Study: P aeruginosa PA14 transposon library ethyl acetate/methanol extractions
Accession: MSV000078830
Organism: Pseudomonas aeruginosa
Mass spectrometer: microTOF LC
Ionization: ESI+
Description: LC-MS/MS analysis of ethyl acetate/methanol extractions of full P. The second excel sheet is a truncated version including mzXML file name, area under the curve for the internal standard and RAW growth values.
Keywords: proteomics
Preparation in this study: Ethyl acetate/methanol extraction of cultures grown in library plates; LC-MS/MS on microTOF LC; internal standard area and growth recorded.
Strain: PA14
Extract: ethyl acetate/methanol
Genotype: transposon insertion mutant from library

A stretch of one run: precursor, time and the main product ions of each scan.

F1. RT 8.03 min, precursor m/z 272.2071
{159.0747/13 | 160.0743/5 | 169.0768/7 | 170.0562/6 | 172.0773/21 | 173.0871/5 | 175.0634/6 | 184.0776/33 | 185.0812/21 | 186.0871/8 | 187.0999/8 | 188.0740/6 | 223.8549/5 | 269.2474/4 | 270.1885/43 | 272.2039/100}

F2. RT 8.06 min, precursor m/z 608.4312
{159.0839/26 | 161.1083/34 | 162.9501/26 | 226.9556/100 | 282.1378/33 | 283.2802/29 | 299.0439/38 | 317.0642/37 | 329.1072/23 | 333.0740/23 | 335.0663/35 | 358.2899/56 | 362.9138/27 | 377.9543/31 | 565.3896/33 | 566.1285/26 | 605.4966/40 | 606.4058/28}

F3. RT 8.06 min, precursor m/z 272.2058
{118.0628/11 | 159.0706/100 | 160.0695/11 | 172.0711/42 | 175.0697/6 | 184.0138/8 | 184.0793/71 | 185.0838/34 | 186.0887/22 | 199.0969/16 | 205.0500/14 | 226.0922/8 | 256.1174/11 | 270.1967/39 | 272.2047/95}

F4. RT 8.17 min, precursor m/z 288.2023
{146.0637/16 | 147.0629/19 | 156.0829/14 | 159.0724/16 | 172.0782/15 | 175.0665/50 | 176.0794/32 | 183.0548/22 | 184.0701/16 | 186.0605/99 | 187.0609/26 | 188.0726/16 | 189.0802/19 | 196.0680/14 | 198.0997/17 | 202.0806/20 | 226.1492/16 | 270.1366/13 | 270.2833/18 | 286.1838/100}

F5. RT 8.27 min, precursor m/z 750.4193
{147.1202/3 | 158.9541/3 | 226.9548/3 | 316.0085/3 | 351.1201/4 | 627.8887/4 | 631.4208/5 | 655.3192/4 | 673.6729/6 | 693.3419/7 | 694.3533/3 | 695.3588/6 | 709.3826/100 | 710.3829/27 | 711.3802/42 | 712.3864/10}

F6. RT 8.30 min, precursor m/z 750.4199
{387.2026/4 | 631.4133/3 | 693.3484/9 | 695.3392/4 | 709.3775/100 | 710.3820/34 | 711.3784/38 | 712.3825/13}

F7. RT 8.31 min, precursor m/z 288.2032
{119.0753/14 | 132.0490/9 | 146.0737/13 | 147.0647/18 | 159.0667/20 | 161.0424/8 | 170.1049/9 | 172.0868/12 | 173.0858/10 | 174.0600/11 | 175.0658/69 | 176.0739/24 | 183.0712/13 | 186.0591/64 | 187.0600/10 | 188.0741/50 | 189.0705/9 | 199.0595/13 | 201.0882/12 | 224.1109/9 | 228.1367/9 | 273.1511/7 | 286.1803/100 | 286.3353/5}

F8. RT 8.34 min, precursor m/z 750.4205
{226.9585/3 | 654.3238/3 | 655.3218/4 | 693.3559/7 | 695.3404/8 | 709.3796/100 | 710.3816/47 | 711.3799/36 | 712.3834/15}

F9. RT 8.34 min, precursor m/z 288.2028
{136.1010/14 | 147.0663/10 | 159.0678/27 | 162.0559/12 | 175.0653/39 | 176.0589/12 | 184.0818/10 | 186.0552/60 | 187.0601/9 | 188.0687/18 | 189.0707/16 | 200.0772/13 | 286.1807/100}

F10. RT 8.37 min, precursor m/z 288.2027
{119.0755/12 | 146.0604/21 | 147.0741/16 | 150.0419/22 | 162.0392/19 | 172.0777/13 | 174.0602/18 | 174.9949/10 | 175.0611/100 | 176.0675/18 | 177.0670/14 | 184.0819/28 | 186.0633/63 | 187.0572/13 | 188.0762/32 | 189.0841/9 | 198.0944/12 | 200.0683/15 | 201.0794/13 | 270.1880/14 | 286.1806/71}

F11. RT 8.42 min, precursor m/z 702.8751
{90.9753/17 | 158.9662/25 | 159.9687/4 | 200.9621/4 | 226.9495/100 | 227.9557/18 | 228.8371/3 | 265.9510/7 | 286.1765/5 | 286.9427/4 | 294.9449/11 | 331.2019/5 | 362.9213/19 | 430.9061/6 | 432.9188/10 | 631.5695/5}

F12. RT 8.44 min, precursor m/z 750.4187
{136.1161/4 | 158.9707/3 | 226.0720/4 | 226.9642/6 | 269.1103/3 | 272.1303/4 | 294.9451/5 | 315.0698/4 | 327.0852/5 | 388.0320/4 | 453.2162/3 | 457.2032/4 | 465.8716/3 | 487.1841/4 | 505.6071/6 | 510.4345/3 | 579.3555/4 | 614.3401/6 | 653.3194/4 | 693.3490/17 | 694.3450/9 | 705.5145/4 | 709.3799/100 | 709.6259/4 | 710.3820/56 | 711.3823/60 | 712.3778/23 | 715.7228/4}

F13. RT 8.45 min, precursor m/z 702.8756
{90.9766/9 | 158.9660/15 | 217.1056/4 | 226.9520/100 | 227.9610/5 | 228.9564/3 | 294.9320/5 | 312.9688/4 | 362.9263/14 | 364.9308/4 | 430.9081/6}

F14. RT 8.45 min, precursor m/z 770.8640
{90.9747/3 | 158.9657/23 | 218.9127/3 | 226.9510/100 | 227.9565/7 | 294.9376/3 | 311.2346/4 | 362.9312/18 | 363.9318/6 | 425.1819/5 | 430.9118/19 | 491.8985/4 | 524.9083/3 | 727.5112/4}

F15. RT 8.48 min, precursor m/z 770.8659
{122.1000/5 | 158.9640/9 | 226.9546/100 | 227.9584/6 | 232.1418/3 | 294.9423/9 | 299.1982/3 | 362.9276/21 | 369.3661/3 | 430.9153/16 | 573.6458/4 | 727.4664/4}
